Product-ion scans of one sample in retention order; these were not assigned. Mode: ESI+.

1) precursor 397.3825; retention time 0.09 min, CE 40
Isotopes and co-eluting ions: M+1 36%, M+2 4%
67.055	22
81.070	35
84.079	24
109.102	25
161.133	28
300.965	75
330.705	25
397.383	100

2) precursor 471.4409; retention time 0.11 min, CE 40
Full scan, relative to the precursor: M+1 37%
59.032	67
75.027	83
83.975	66
221.265	62
245.229	75
254.888	69
300.973	100

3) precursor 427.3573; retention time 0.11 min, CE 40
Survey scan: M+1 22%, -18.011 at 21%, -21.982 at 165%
50.658	20
62.373	19
94.610	19
101.367	21
136.535	18
217.467	54
217.493	100
236.179	18
300.953	37
300.985	23

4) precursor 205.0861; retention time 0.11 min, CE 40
58.066	100
68.050	2
69.034	4
81.034	4
87.045	2
97.029	2
108.081	4
109.028	3
115.053	2
115.905	2
121.065	3
127.039	2
131.049	2
136.039	2
145.064	3
146.060	4
148.076	3
149.023	2
160.075	6
170.046	2
176.071	4

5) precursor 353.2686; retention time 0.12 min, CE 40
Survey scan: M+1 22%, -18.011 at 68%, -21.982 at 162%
81.070	17
216.983	100
300.961	25
353.270	17

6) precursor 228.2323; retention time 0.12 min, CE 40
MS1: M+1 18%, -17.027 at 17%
57.070	8
177.911	9
190.174	10
195.776	10
219.150	59
228.232	100

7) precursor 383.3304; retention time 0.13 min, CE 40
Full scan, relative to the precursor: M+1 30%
81.070	38
171.015	17
176.835	17
272.237	20
285.989	17
300.961	33
383.329	100

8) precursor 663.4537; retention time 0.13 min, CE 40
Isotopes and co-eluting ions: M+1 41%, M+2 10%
216.117	97
216.143	100
289.856	24
300.940	21
300.973	40
318.208	22
327.079	21
360.705	19

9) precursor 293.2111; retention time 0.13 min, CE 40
64.991	68
110.897	73
293.211	100

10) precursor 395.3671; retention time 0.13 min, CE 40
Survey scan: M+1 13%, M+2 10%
219.067	100
235.179	18
259.152	21
300.955	31
322.797	21
395.368	46

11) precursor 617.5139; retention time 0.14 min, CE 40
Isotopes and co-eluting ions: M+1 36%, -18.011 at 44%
53.047	48
190.164	47
300.948	100
300.982	66
366.009	48
399.747	60
409.362	45

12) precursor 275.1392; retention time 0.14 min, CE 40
112.076	14
275.139	100

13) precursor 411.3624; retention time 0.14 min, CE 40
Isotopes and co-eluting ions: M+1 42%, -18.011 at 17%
176.196	37
300.968	100
333.862	30
369.207	32
411.361	88

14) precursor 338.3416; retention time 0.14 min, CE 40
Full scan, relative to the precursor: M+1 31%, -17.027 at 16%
111.081	76
158.843	56
176.122	55
300.972	100
338.340	74

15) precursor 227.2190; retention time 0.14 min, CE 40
52.054	16
59.032	59
61.011	26
64.094	14
73.047	54
75.027	37
77.042	61
91.058	45
93.037	35
97.102	20
105.074	19
127.129	13
167.070	16
218.048	100

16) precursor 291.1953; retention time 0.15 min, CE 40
62.371	27
85.363	13
100.698	15
144.999	15
166.788	18
217.360	100

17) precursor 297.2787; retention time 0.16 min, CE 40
81.070	93
111.994	80
135.045	80
191.900	77
279.232	100

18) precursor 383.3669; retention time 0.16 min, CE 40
58.796	19
81.070	26
105.501	23
110.330	21
111.827	18
186.686	24
205.318	21
220.472	100

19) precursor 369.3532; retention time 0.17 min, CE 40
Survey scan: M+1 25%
216.156	100
216.182	66
300.972	45
369.349	23

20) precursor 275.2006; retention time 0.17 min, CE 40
112.075	34
170.208	24
217.842	68
217.867	100
275.201	39

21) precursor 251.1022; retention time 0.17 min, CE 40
67.951	25
88.076	78
95.086	28
124.076	26
152.853	26
167.085	53
190.106	32
223.077	57
233.191	31
251.103	100

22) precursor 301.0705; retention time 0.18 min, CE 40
133.073	11
216.883	100
291.159	11
301.070	54

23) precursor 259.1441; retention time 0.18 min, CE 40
96.081	29
127.883	17
135.117	19
244.000	16
259.143	100

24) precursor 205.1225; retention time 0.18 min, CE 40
58.066	100
68.050	4
69.034	4
81.034	2
85.029	3
99.044	3
108.081	3
109.029	3
121.065	3
122.060	2
146.060	5
149.024	2
160.076	4
169.985	2
176.070	2

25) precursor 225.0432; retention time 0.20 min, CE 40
94.445	34
122.150	28
159.583	33
210.632	33
221.511	100
225.043	91

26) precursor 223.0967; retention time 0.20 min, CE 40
81.070	43
88.126	33
95.086	47
105.070	70
107.085	47
133.101	75
148.075	39
150.128	37
163.040	36
167.086	95
169.839	37
177.069	37
182.973	33
209.012	100

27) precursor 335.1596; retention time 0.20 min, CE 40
51.967	67
74.029	67
153.083	65
271.256	74
273.175	83
335.159	100

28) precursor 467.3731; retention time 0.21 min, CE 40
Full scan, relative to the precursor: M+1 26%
66.082	13
105.853	10
137.933	13
210.941	11
217.249	100
265.166	12
300.964	29

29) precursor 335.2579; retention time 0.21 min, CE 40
52.880	27
60.764	32
65.128	27
92.079	32
180.475	34
214.519	31
221.533	100

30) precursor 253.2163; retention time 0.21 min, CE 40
65.988	9
67.965	8
108.081	13
146.959	8
215.790	100

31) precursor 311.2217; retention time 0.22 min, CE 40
53.054	22
121.064	64
300.966	100

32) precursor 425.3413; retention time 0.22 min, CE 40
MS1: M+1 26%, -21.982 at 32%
63.627	22
74.500	30
77.370	26
100.594	24
156.628	26
202.891	24
214.415	24
221.527	100
377.691	28
425.341	34

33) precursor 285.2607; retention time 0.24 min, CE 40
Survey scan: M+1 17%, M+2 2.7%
57.071	20
59.032	42
61.011	9
61.055	8
69.070	7
73.047	22
75.027	60
77.042	23
91.058	25
93.037	100
105.073	11
117.073	37
143.087	9
178.083	8
217.972	32
217.999	22
245.229	29

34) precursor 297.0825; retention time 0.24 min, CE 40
57.070	100
85.882	84
132.985	93
166.007	92

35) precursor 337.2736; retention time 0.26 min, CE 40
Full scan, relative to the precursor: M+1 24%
61.972	18
67.055	26
81.070	56
90.057	19
95.086	43
175.907	17
300.982	52
337.273	100

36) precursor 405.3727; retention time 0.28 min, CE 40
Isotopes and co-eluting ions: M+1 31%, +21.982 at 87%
57.071	47
75.090	21
115.886	17
203.214	18
300.964	41
405.370	100

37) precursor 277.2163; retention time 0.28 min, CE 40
79.055	22
114.092	100
130.164	21
217.197	20
277.217	54

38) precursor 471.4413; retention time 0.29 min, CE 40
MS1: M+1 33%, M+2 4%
59.032	73
91.058	76
144.155	54
170.051	73
188.908	59
245.228	86
279.087	64
300.946	100
300.977	93
399.489	74

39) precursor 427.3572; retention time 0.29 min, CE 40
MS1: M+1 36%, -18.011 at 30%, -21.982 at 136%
50.783	12
62.367	15
69.540	12
88.492	14
93.517	14
183.362	12
218.340	100
250.969	14
300.950	17
427.356	19

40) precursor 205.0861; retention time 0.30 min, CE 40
58.066	100
68.050	4
69.034	3
72.978	2
81.034	3
87.045	3
97.028	4
108.081	4
109.028	3
110.097	3
121.064	3
146.060	3
148.076	3
159.081	2
160.075	4

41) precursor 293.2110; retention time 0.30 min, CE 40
57.909	11
211.126	14
218.264	100
293.211	29

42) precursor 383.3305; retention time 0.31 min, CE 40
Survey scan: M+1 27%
81.070	26
300.955	50
380.687	21
383.327	100

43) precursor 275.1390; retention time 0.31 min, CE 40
60.060	16
93.000	18
141.973	17
275.139	100

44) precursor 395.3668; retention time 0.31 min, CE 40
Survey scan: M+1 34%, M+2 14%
166.005	17
225.100	17
225.130	16
262.780	17
300.971	100
310.737	16
395.366	33

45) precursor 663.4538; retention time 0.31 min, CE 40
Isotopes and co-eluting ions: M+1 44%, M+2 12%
79.025	27
146.096	26
197.978	29
300.975	100
313.836	27
327.079	32
505.080	29
571.892	31

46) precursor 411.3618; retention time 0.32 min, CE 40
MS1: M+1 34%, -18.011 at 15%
51.354	32
51.871	35
56.905	33
62.406	44
74.624	31
145.706	32
221.511	100
221.535	70
266.550	37
411.362	62

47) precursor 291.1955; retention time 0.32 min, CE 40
124.086	96
130.092	89
157.049	99
178.830	100

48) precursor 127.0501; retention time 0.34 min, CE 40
53.891	79
56.362	87
71.049	100
120.578	93

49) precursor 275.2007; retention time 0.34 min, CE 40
107.906	75
128.072	73
258.856	100
267.900	64
275.199	99

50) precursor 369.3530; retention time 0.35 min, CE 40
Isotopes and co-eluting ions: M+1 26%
56.329	10
91.382	10
114.557	10
127.112	9
151.557	10
178.403	9
209.505	10
216.289	100
277.210	11
300.955	30

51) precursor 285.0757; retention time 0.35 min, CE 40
57.071	7
59.032	33
61.011	10
73.047	24
75.027	52
77.042	20
78.964	7
91.058	20
93.037	100
105.073	12
117.073	43
217.080	50
242.058	13
245.230	29
270.051	9
285.075	43

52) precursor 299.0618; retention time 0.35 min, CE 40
57.071	100
67.055	50
124.892	44
175.180	36

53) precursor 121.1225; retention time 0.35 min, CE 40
62.380	100
63.407	54
72.488	85
97.622	67

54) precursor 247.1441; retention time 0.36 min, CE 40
81.069	26
93.070	25
100.076	46
107.085	30
121.101	23
135.116	27
155.177	23
247.142	100

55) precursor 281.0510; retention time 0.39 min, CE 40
67.055	50
79.055	40
83.086	41
95.086	78
109.101	52
119.950	45
204.132	46
245.228	47
266.998	100

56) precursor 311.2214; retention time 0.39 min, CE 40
85.947	32
95.857	29
121.065	57
184.910	33
204.169	36
300.961	100

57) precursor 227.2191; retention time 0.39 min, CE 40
57.071	27
59.032	96
61.011	31
73.047	65
75.027	53
77.042	81
91.058	100
93.037	70
167.070	33
171.981	28
180.977	29
199.105	29

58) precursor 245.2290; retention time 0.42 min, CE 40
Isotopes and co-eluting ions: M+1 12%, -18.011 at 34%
60.028	13
81.071	15
91.054	18
101.900	12
105.070	15
105.132	12
107.085	13
119.086	14
121.101	16
133.102	26
141.846	13
161.133	18
245.226	100

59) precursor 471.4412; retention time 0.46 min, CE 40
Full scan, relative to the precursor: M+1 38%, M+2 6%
59.032	14
65.042	10
91.951	10
215.944	100
238.800	11
245.228	13
277.042	11
300.953	23
300.985	11

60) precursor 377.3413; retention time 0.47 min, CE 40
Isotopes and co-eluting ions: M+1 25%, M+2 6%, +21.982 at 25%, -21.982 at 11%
52.965	26
263.835	27
300.959	81
309.297	28
377.341	100

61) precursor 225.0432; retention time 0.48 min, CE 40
101.104	11
214.263	100
225.042	30

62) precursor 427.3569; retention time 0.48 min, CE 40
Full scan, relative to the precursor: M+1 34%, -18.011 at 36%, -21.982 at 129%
76.107	57
83.086	62
84.982	69
197.946	59
250.782	61
300.958	82
317.936	64
427.351	100

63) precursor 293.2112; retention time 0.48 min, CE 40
57.071	44
91.017	39
117.085	51
149.141	40
235.263	56
279.781	51
293.211	100

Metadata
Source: Triticum aestivum
Instrument: Thermo Q Exactive HF-X Orbitrap
Extract: 80% methanol
Strain: Zhoumai 22
Material: grain
Method: positive polarity, C18
Run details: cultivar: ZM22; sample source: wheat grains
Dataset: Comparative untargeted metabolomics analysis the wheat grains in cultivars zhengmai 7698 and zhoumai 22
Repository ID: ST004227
